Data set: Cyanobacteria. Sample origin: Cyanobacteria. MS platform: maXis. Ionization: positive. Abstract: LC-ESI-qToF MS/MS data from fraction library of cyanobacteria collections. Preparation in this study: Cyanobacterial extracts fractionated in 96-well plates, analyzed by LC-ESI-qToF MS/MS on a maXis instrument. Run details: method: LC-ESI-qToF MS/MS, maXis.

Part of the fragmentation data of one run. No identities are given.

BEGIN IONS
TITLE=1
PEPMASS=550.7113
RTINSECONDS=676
133.099 31
152.073 31
180.173 32
265.969 32
269.313 35
441.218 170
442.218 63
487.178 31
497.058 32
497.279 999
498.282 244
499.286 53
529.475 32
550.712 32
END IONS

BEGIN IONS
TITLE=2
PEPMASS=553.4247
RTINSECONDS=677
441.214 54
497.280 999
497.338 64
498.284 415
499.288 60
500.292 36
538.310 31
550.627 101
551.352 85
551.625 62
END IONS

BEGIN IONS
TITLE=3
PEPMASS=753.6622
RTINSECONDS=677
115.087 313
125.938 328
158.964 503
191.027 343
226.949 999
241.055 442
447.909 374
478.532 328
640.417 374
648.409 381
709.380 488
710.376 320
711.370 359
711.404 336
749.605 381
750.568 496
750.750 343
751.575 404
END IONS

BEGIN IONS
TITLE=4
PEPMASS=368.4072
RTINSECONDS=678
102.090 85
131.072 92
135.059 85
215.030 82
230.987 76
231.062 69
282.315 999
283.318 306
293.202 73
301.140 75
303.077 71
308.332 360
309.334 76
312.328 78
326.342 793
327.098 73
327.342 129
366.137 116
END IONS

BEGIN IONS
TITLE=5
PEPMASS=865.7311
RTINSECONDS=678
158.963 536
226.949 999
232.908 311
247.201 323
265.968 268
322.904 280
337.096 317
339.098 305
388.843 353
394.245 274
508.600 378
566.883 323
634.879 274
661.446 329
685.301 335
732.979 305
770.858 335
863.218 329
END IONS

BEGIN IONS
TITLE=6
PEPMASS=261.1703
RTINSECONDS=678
178.985 999
259.076 684
259.111 888
259.282 906
END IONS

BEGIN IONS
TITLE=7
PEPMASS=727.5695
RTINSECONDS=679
111.116 89
119.081 111
158.964 80
165.047 82
226.952 209
252.876 138
320.864 83
499.450 102
556.750 89
592.807 98
642.945 92
685.431 999
685.548 105
686.435 379
686.538 82
687.437 85
698.471 92
723.599 78
END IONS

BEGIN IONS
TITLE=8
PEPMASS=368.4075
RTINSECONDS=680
144.101 67
146.112 67
162.015 75
184.886 87
282.316 999
283.319 230
284.325 122
298.312 102
301.169 91
306.313 82
308.329 220
309.332 88
312.325 105
324.325 227
325.334 75
326.342 852
327.344 170
344.814 88
END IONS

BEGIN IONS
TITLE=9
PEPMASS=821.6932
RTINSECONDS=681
158.965 347
226.952 999
259.184 288
280.024 306
362.934 317
430.918 376
432.915 341
494.563 276
522.519 282
703.511 329
753.550 946
754.551 941
755.549 335
783.717 276
815.806 276
817.603 294
819.559 647
819.719 270
END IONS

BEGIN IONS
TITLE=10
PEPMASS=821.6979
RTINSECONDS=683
107.965 614
158.965 627
201.113 563
254.292 640
296.189 666
320.866 589
364.070 525
399.146 525
492.202 614
496.290 999
680.550 576
686.173 692
722.448 602
749.504 589
753.539 576
818.579 576
819.384 653
819.571 832
END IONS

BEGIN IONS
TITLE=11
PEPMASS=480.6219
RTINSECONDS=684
96.086 738
131.027 584
226.944 630
228.238 676
242.268 569
256.063 569
256.262 692
271.328 707
335.222 599
410.445 599
413.263 553
439.140 538
441.294 476
442.290 599
461.324 538
477.294 999
478.493 538
478.758 569
END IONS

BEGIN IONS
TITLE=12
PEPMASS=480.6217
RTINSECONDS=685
70.973 584
158.967 999
258.147 891
258.272 661
270.322 645
314.073 692
315.043 615
343.006 768
434.125 676
441.298 968
442.313 630
450.273 922
459.215 676
467.844 630
477.162 676
477.270 584
477.359 630
479.033 630
END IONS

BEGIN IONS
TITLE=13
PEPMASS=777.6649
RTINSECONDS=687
118.120 329
218.076 275
226.952 597
260.890 309
407.204 315
433.233 275
440.963 483
494.568 657
496.550 309
522.615 530
523.598 999
663.488 302
713.361 489
758.604 282
774.506 309
774.883 382
775.542 409
775.884 382
END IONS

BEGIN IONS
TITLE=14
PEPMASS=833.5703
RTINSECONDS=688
144.014 198
173.079 227
182.974 208
226.948 999
282.944 227
288.167 227
296.243 212
354.892 193
362.927 198
384.995 198
388.874 198
441.326 198
494.564 261
566.892 256
702.857 492
750.572 217
753.557 232
781.943 299
END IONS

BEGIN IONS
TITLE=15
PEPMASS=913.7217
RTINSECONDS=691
226.948 719
316.196 299
333.944 306
370.205 299
430.913 401
494.563 490
495.305 312
522.600 465
620.048 344
657.346 681
658.342 363
659.362 999
660.370 573
713.391 426
751.578 394
778.396 331
909.637 363
910.680 363
END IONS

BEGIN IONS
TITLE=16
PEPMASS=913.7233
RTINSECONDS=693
158.963 339
226.946 843
226.982 317
313.267 387
494.563 967
636.865 285
642.400 365
657.347 999
658.356 258
659.354 962
660.364 585
743.427 263
743.851 296
752.527 349
882.210 279
908.613 258
910.648 269
911.655 306
END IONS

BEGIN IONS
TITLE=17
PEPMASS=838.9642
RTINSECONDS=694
153.125 95
226.952 999
291.196 226
294.939 142
362.750 114
362.931 204
397.228 97
430.917 136
473.257 99
499.894 97
563.492 123
566.891 179
567.899 112
634.873 164
703.872 123
835.458 502
836.460 377
836.630 136
END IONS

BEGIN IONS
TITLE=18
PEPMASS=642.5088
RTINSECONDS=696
107.970 362
122.102 326
158.970 659
185.897 319
189.014 376
283.255 384
296.091 340
312.302 557
368.214 369
371.161 557
420.873 376
475.322 319
578.406 333
611.434 398
639.405 999
640.408 825
640.446 941
640.951 572
END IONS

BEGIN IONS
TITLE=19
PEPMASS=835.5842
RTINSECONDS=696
158.964 180
215.131 84
226.951 999
227.959 87
232.989 97
243.168 87
294.941 167
362.928 235
494.561 91
566.885 211
569.324 112
688.431 84
702.863 173
709.751 84
770.909 84
831.685 220
833.448 344
835.594 101
END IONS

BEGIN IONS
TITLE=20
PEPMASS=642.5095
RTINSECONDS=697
217.106 176
244.171 142
244.262 161
294.938 148
309.198 148
320.875 148
362.926 164
466.306 145
507.187 154
517.285 154
609.409 158
639.412 999
640.212 221
640.445 911
640.584 236
640.671 180
640.873 167
640.944 697
END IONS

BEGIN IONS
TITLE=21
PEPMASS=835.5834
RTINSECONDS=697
158.963 348
158.995 99
226.952 999
413.225 119
416.687 104
420.902 106
430.915 437
498.898 104
522.599 121
523.627 150
566.891 293
585.457 117
599.087 121
642.416 141
702.860 267
770.856 112
771.481 134
833.443 555
END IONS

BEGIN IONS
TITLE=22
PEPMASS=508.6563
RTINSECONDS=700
226.949 672
242.933 554
254.285 454
256.265 518
270.324 463
284.290 726
397.237 708
406.292 490
417.227 418
437.236 545
439.146 518
442.291 508
489.276 418
492.252 427
505.327 436
506.534 999
506.565 654
506.962 445
END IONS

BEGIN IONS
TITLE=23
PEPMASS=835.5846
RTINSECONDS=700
117.094 196
142.932 215
158.961 215
226.951 999
292.200 200
294.945 281
302.221 177
362.926 380
367.271 177
430.918 488
495.565 227
566.893 856
643.121 196
702.857 365
714.774 207
770.860 181
833.452 403
833.620 257
END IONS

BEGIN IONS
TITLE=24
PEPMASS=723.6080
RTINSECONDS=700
185.043 433
209.042 229
226.953 244
307.045 253
324.342 229
341.269 258
420.879 313
430.923 278
460.326 229
495.292 696
496.127 268
541.352 323
685.436 999
686.437 880
719.814 452
720.811 273
720.852 249
721.469 656
END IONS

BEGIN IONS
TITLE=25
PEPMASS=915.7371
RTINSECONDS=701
226.949 867
242.922 296
384.205 241
474.848 247
494.562 241
515.315 379
516.330 302
524.605 253
545.271 269
556.917 247
566.877 247
642.412 999
643.412 302
644.817 247
777.819 269
778.390 263
846.374 274
913.571 318
END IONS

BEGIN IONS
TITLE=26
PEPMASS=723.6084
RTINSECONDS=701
97.027 101
158.967 103
226.953 99
311.255 101
423.883 106
454.503 101
469.279 249
495.201 99
495.292 202
496.322 110
522.597 150
524.829 130
555.242 99
591.259 103
671.229 103
685.436 999
686.442 283
721.494 202
END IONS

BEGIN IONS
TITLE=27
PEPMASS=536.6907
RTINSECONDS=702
102.092 625
158.964 550
226.959 550
254.286 799
256.290 662
265.962 999
284.298 937
284.330 862
285.299 562
308.194 737
311.262 587
368.993 587
453.775 825
492.542 662
493.555 862
521.561 625
533.401 662
534.588 962
END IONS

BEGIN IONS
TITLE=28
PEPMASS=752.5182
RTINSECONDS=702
158.962 39
495.572 36
642.410 44
654.326 54
693.354 90
695.342 85
709.380 999
710.383 634
711.379 728
712.385 280
713.384 119
714.418 35
749.516 63
750.514 86
END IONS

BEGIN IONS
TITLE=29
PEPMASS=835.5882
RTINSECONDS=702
119.084 178
124.080 134
158.964 140
226.952 999
362.931 315
430.910 309
494.559 253
522.592 226
566.896 401
581.222 140
634.872 226
642.412 169
643.428 149
702.849 369
702.882 247
750.533 152
756.531 158
833.454 208
END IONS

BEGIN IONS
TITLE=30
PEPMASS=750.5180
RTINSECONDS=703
494.567 32
709.381 999
710.384 590
711.380 465
712.384 147
750.511 53
END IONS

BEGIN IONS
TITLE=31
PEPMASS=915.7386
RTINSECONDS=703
181.047 310
216.924 279
362.933 273
382.408 304
457.835 261
492.556 261
494.568 999
515.324 304
516.491 279
522.593 416
580.271 323
608.872 273
642.407 744
643.412 273
644.433 304
664.445 304
746.449 292
780.406 806
END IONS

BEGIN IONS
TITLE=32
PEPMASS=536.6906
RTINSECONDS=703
102.092 698
200.976 602
213.165 602
254.292 602
256.277 726
284.297 643
284.336 999
312.337 685
318.792 835
334.814 739
336.922 657
423.166 602
447.963 739
453.341 876
495.192 643
520.538 780
529.173 835
534.596 671
END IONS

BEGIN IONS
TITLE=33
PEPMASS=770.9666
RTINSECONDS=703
46.901 138
122.093 124
158.963 316
226.952 999
272.201 99
321.234 91
362.929 138
417.007 112
430.918 386
494.568 145
498.901 370
500.899 99
522.595 142
566.889 273
611.984 97
634.889 132
642.416 95
702.855 128
END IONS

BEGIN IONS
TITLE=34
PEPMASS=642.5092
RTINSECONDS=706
136.109 355
226.957 355
242.978 173
245.117 190
269.956 203
283.307 285
284.260 186
302.258 177
306.902 195
336.937 186
509.145 216
524.609 177
624.398 221
634.869 177
638.505 195
639.410 541
640.440 999
640.947 493
END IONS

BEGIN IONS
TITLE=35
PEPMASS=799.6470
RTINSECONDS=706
109.027 329
117.055 290
158.963 522
159.150 297
226.949 999
263.130 316
325.234 380
331.853 297
362.929 400
393.343 297
430.915 322
475.377 309
497.304 999
498.911 703
544.277 574
665.594 309
739.700 290
797.665 432
END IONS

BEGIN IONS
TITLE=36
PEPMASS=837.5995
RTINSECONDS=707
135.119 82
168.948 85
173.087 107
200.950 80
226.950 528
249.001 80
299.200 83
329.032 98
430.918 154
498.893 91
500.928 96
566.886 205
582.234 107
583.247 424
634.881 109
702.855 147
798.307 94
835.459 999
END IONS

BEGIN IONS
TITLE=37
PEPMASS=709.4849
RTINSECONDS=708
118.940 125
173.082 113
183.069 111
216.921 111
226.953 139
228.960 118
488.888 127
522.608 106
540.901 113
551.323 127
607.395 148
642.413 999
642.514 134
643.418 643
644.433 504
645.426 250
663.460 282
707.455 206
END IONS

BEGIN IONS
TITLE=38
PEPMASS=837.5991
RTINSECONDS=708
140.144 41
158.964 71
174.943 56
182.970 47
226.950 211
294.961 48
300.200 45
325.223 41
362.926 67
430.918 80
566.891 131
567.885 63
581.236 131
583.250 204
634.871 118
702.857 94
770.858 69
835.460 999
END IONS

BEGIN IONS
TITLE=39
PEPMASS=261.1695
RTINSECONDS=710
88.901 673
180.946 826
180.983 673
190.981 750
216.974 807
219.105 999
259.075 922
259.109 577
259.285 577
END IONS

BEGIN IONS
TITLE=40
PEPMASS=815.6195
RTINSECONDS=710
230.996 109
293.208 102
362.937 135
483.207 173
493.280 118
495.297 149
522.596 121
555.221 158
556.230 116
584.250 114
749.518 999
750.520 589
751.524 123
811.461 161
812.458 199
813.481 145
813.546 95
813.681 113
END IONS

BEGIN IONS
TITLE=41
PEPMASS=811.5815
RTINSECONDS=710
146.119 268
150.122 279
200.948 273
226.950 289
261.712 263
293.215 284
339.159 384
353.267 347
430.921 263
452.520 273
555.209 357
583.253 473
590.483 305
642.420 294
643.414 400
644.427 347
749.517 999
809.510 300
END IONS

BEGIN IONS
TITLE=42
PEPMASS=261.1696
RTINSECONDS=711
104.093 822
134.967 677
173.111 612
180.986 886
201.151 580
233.101 612
259.018 725
259.119 999
259.153 870
END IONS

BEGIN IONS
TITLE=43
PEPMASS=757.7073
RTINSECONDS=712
207.097 722
226.958 317
328.022 337
483.947 310
485.358 304
501.361 351
503.361 344
522.587 762
551.493 709
654.567 324
663.441 337
697.353 486
712.378 999
713.384 870
714.388 641
753.537 371
754.394 378
755.456 661
END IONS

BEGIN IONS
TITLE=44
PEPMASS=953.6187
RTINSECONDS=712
158.964 85
265.957 80
279.183 79
413.059 106
494.564 114
495.291 232
496.296 104
535.290 162
565.479 89
741.858 79
749.518 999
750.522 405
751.530 147
839.475 104
886.474 89
907.475 198
908.499 125
950.885 80
END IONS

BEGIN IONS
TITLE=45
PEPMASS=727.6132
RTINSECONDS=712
172.097 78
227.013 72
275.835 75
311.257 182
312.259 78
524.843 63
536.234 64
536.602 63
548.501 73
657.369 73
685.436 999
685.546 66
686.438 434
686.541 72
687.447 133
688.439 63
692.294 67
725.782 76
END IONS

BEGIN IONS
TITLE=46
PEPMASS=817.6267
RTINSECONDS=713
299.191 31
311.258 67
351.246 36
495.295 150
496.296 84
498.318 35
522.598 31
589.479 32
590.478 32
749.517 999
750.521 400
751.527 137
752.516 45
772.506 32
813.475 32
815.507 86
815.642 32
END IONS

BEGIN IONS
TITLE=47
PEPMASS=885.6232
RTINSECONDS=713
226.950 225
378.283 68
408.951 65
495.290 108
522.590 97
535.287 120
578.539 71
585.443 74
603.458 65
749.517 999
750.364 72
750.525 548
751.520 164
752.524 110
782.527 69
837.280 65
882.695 84
883.618 108
END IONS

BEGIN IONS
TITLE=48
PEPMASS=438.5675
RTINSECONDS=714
172.112 346
214.250 292
226.962 454
240.271 338
265.781 300
282.313 415
287.146 269
337.130 277
357.139 277
358.359 269
371.163 999
373.163 269
373.786 323
397.422 269
421.734 361
435.224 277
436.292 584
END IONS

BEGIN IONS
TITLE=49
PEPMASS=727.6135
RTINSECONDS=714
108.081 104
197.051 89
226.949 166
522.601 87
599.538 112
629.390 108
646.449 87
657.382 102
660.792 81
661.580 98
681.433 89
685.433 999
686.440 617
687.438 133
719.409 83
724.419 85
725.393 83
725.502 89
END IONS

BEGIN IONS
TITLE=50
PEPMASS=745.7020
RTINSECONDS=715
113.059 46
121.112 46
237.218 67
311.259 82
391.238 46
467.369 67
472.915 71
493.360 47
494.556 109
495.293 336
496.291 94
628.672 52
653.316 65
693.347 54
709.380 999
710.380 147
716.455 54
743.576 47
END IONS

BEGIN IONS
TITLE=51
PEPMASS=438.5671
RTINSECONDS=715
168.952 716
178.156 536
214.212 745
214.251 582
216.921 567
220.881 626
226.952 656
242.292 745
252.870 611
252.902 582
270.283 686
301.056 522
301.177 492
357.128 671
371.167 999
371.206 626
435.312 611
436.268 522
END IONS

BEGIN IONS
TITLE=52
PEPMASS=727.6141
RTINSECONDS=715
158.969 259
226.948 186
251.025 106
311.251 101
312.259 111
313.192 111
318.867 114
342.137 114
430.910 142
644.459 132
660.398 101
685.434 999
686.440 587
687.440 109
688.429 106
720.900 106
725.686 124
727.612 111
END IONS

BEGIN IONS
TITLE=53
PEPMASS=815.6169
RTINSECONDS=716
226.949 532
277.102 250
335.245 413
353.265 540
495.292 295
555.221 475
557.236 242
589.484 577
590.486 340
644.433 667
645.426 270
749.516 839
750.517 475
811.463 688
811.521 233
812.116 246
812.464 262
813.461 999
END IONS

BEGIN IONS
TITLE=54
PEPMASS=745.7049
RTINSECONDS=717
115.038 65
156.174 69
226.951 96
235.126 96
265.954 66
363.945 69
389.194 62
487.174 61
493.440 60
494.569 190
495.289 104
498.315 60
551.497 61
693.369 96
709.385 999
710.378 241
742.703 70
743.600 134
END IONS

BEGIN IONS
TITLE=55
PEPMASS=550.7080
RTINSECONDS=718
109.106 43
226.950 83
252.870 56
256.266 44
270.313 66
271.151 55
282.310 46
284.304 53
312.351 46
326.344 44
395.101 48
481.265 63
508.544 999
509.547 168
542.356 54
548.566 73
548.827 44
548.869 48
END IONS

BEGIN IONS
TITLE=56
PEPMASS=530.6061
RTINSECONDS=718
135.078 155
158.970 163
226.951 999
279.708 148
315.163 178
315.241 163
357.339 151
369.298 167
430.905 163
436.304 144
495.842 167
498.887 151
501.352 193
507.709 208
528.280 227
528.421 148
528.550 674
528.975 159
END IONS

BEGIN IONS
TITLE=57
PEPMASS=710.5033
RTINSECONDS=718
163.024 56
226.951 92
429.097 63
439.200 65
494.570 61
495.263 65
553.348 61
642.159 56
642.410 999
643.413 338
644.428 624
645.434 183
646.423 114
647.416 82
663.454 101
664.455 76
707.477 154
708.498 113
END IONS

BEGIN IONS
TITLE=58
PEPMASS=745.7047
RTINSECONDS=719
195.092 125
226.950 89
237.113 72
321.287 86
337.211 74
357.933 75
377.168 83
472.906 75
489.360 112
493.278 86
494.565 148
495.284 86
501.348 74
508.561 72
522.605 95
551.497 103
693.343 114
709.378 999
END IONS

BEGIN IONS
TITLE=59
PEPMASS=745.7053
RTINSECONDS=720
142.940 135
181.063 175
191.074 141
209.189 157
272.306 172
430.910 169
441.860 135
467.358 151
494.570 175
496.535 135
497.315 234
626.359 138
658.477 163
709.380 999
710.380 188
732.547 154
743.577 188
743.641 215
END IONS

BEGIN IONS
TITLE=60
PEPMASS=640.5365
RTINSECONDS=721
90.975 509
109.102 440
118.117 529
131.163 479
226.952 999
282.307 559
300.231 519
352.284 450
362.924 440
371.175 629
531.212 629
536.495 440
552.268 489
570.311 819
572.475 469
573.500 509
584.403 519
637.410 869
END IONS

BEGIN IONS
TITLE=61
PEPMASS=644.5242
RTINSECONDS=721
125.935 47
136.110 38
226.944 40
243.935 38
305.172 39
323.214 37
388.837 37
586.541 39
596.337 38
626.420 36
633.577 38
640.942 71
641.407 45
642.238 36
642.412 999
642.580 58
642.920 63
644.525 52
END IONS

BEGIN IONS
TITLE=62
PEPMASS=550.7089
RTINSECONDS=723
214.253 74
215.093 80
226.247 69
238.252 74
243.953 64
256.263 83
257.265 64
268.304 66
288.145 71
335.225 71
464.518 99
508.544 999
509.547 167
547.333 69
547.842 72
548.334 67
548.616 99
549.124 71
END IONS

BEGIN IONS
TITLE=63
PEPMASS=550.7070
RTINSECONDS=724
107.074 81
149.096 77
190.972 74
215.794 94
285.290 81
312.312 76
375.177 86
417.742 84
465.514 77
481.259 153
507.521 81
508.099 101
508.544 999
509.550 382
530.560 77
547.332 116
548.605 118
548.849 119
END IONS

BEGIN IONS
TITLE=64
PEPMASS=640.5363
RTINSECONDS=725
136.111 675
158.965 398
168.960 407
226.947 416
282.310 435
283.257 999
302.237 426
308.245 407
332.255 398
355.190 555
386.274 426
497.282 629
498.280 537
534.956 453
544.559 500
569.317 684
637.408 444
637.534 407
END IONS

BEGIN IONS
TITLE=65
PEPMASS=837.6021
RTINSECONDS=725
168.956 84
226.951 999
249.907 99
270.980 150
291.188 84
294.940 86
353.266 84
362.931 202
430.914 165
483.286 99
498.908 111
566.893 109
581.237 380
583.255 468
584.258 244
634.870 146
702.855 358
770.850 178
END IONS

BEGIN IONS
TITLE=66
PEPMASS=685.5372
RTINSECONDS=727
158.968 205
272.204 170
277.182 174
302.172 174
313.213 182
379.201 182
425.700 194
508.742 186
530.979 213
534.852 170
551.236 166
616.507 225
618.411 201
619.263 194
619.422 225
637.476 159
646.430 174
683.435 999
END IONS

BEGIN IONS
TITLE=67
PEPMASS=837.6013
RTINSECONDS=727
158.960 219
173.077 369
226.952 933
270.986 178
291.196 120
362.932 118
430.908 127
498.896 163
522.599 159
566.891 419
581.237 247
582.236 234
583.253 999
584.252 299
585.254 226
634.874 228
702.864 206
835.465 281
END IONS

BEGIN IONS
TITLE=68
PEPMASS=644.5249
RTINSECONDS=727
118.117 84
125.941 83
175.033 83
179.114 92
283.264 83
291.153 150
298.737 83
300.231 83
376.818 122
439.149 79
507.154 84
512.903 88
595.749 79
620.432 86
625.533 83
640.937 175
641.447 131
642.415 999
END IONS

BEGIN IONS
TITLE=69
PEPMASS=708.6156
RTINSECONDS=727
226.946 126
371.165 93
439.201 218
440.202 175
495.267 999
496.269 593
497.270 147
551.325 625
552.329 164
607.394 220
608.395 143
642.407 179
644.427 456
645.432 111
663.456 880
664.455 353
665.458 194
705.520 82
END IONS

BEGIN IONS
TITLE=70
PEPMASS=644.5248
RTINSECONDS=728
136.109 138
137.116 188
153.083 147
226.954 225
283.257 135
285.186 157
298.275 163
301.214 128
521.155 128
579.405 138
607.850 160
611.909 147
626.400 147
640.945 229
641.416 147
641.457 157
642.414 999
642.923 147
END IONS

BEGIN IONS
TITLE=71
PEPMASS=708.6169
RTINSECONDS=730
383.142 34
439.201 248
440.205 66
495.265 687
496.269 264
497.271 55
551.326 366
552.330 141
553.333 35
607.388 165
608.393 100
644.425 100
645.421 31
663.452 999
664.456 398
665.457 161
END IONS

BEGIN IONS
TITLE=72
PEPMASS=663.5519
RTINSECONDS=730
158.965 179
226.949 100
307.107 119
311.294 77
327.074 77
383.134 123
384.136 85
439.202 307
440.205 195
441.213 81
495.263 999
496.265 225
551.325 148
552.332 110
607.386 229
608.381 89
660.472 70
661.440 150
END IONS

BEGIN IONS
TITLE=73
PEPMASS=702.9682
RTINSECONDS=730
67.951 75
158.965 183
226.950 427
294.941 117
362.925 189
430.912 505
439.206 269
443.253 92
495.264 999
498.901 160
551.326 384
566.885 108
607.382 197
663.448 627
685.426 124
698.988 128
699.500 148
701.405 432
END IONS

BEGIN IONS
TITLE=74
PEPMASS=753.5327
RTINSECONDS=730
228.945 61
243.943 62
379.921 80
638.846 62
644.425 79
685.433 999
685.530 64
686.436 349
687.438 191
688.439 69
709.271 62
709.383 220
710.377 94
711.375 107
712.380 82
749.507 90
750.521 116
751.529 223
END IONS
